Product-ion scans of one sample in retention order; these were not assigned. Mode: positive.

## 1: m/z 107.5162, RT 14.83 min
78.996 = 359; 86.007 = 961; 93.018 = 321; 95.011 = 1000; 97.989 = 205; 102.007 = 282; 105.031 = 474

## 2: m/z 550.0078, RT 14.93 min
115.961 = 142; 131.975 = 47; 133.970 = 145; 151.978 = 42; 318.784 = 45; 478.779 = 58; 517.994 = 45; 525.999 = 44; 526.993 = 1000; 527.496 = 247; 527.990 = 95; 537.000 = 103; 538.506 = 156; 539.002 = 137

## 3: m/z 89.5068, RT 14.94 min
77.997 = 28; 86.006 = 43; 87.004 = 1000; 87.042 = 11

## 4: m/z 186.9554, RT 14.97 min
74.953 = 219; 114.971 = 226; 117.980 = 238; 118.944 = 222; 119.951 = 257; 135.946 = 460; 136.950 = 212; 141.957 = 191; 145.933 = 262; 146.961 = 229; 153.956 = 274; 159.968 = 193; 163.939 = 710; 181.949 = 1000

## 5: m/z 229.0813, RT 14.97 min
90.945 = 83; 91.058 = 59; 116.063 = 60; 118.939 = 62; 128.065 = 67; 128.950 = 171; 146.958 = 115; 159.968 = 62; 163.940 = 234; 181.950 = 262; 185.062 = 106; 186.958 = 365; 204.968 = 204; 229.085 = 1000

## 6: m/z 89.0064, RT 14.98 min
79.016 = 67; 79.923 = 67; 87.005 = 1000; 87.028 = 110

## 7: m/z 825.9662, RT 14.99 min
177.947 = 116; 226.205 = 140; 246.944 = 135; 254.924 = 205; 314.959 = 219; 411.930 = 205; 431.915 = 149; 449.924 = 181; 584.938 = 149; 678.276 = 153; 739.366 = 140; 749.938 = 135; 822.003 = 209; 825.968 = 1000

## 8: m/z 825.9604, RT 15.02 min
154.998 = 88; 232.923 = 106; 245.888 = 88; 266.883 = 99; 337.903 = 85; 437.948 = 92; 497.925 = 88; 559.938 = 81; 581.924 = 158; 720.918 = 95; 727.087 = 85; 762.811 = 99; 781.875 = 144; 825.955 = 1000

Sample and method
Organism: Citrus sinensis
Mass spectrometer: maXis 4G
Preparation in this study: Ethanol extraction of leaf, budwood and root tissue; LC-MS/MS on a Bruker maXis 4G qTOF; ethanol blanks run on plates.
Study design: Ethanol extracts of sweet orange (Citrus sinensis) trees from Florida orchards were profiled by LC-MS to study citrus greening (HLB). Trees classed as survivors, sick or non-survivors were sampled across groves, rootstocks and scions, in leaf, budwood and root tissue over two years.
Material: Roots
Strain: Valencia scion
Genotype: rootstock Swingle
Disease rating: 3
Setting: orchard grove
Extract: ethanol
Data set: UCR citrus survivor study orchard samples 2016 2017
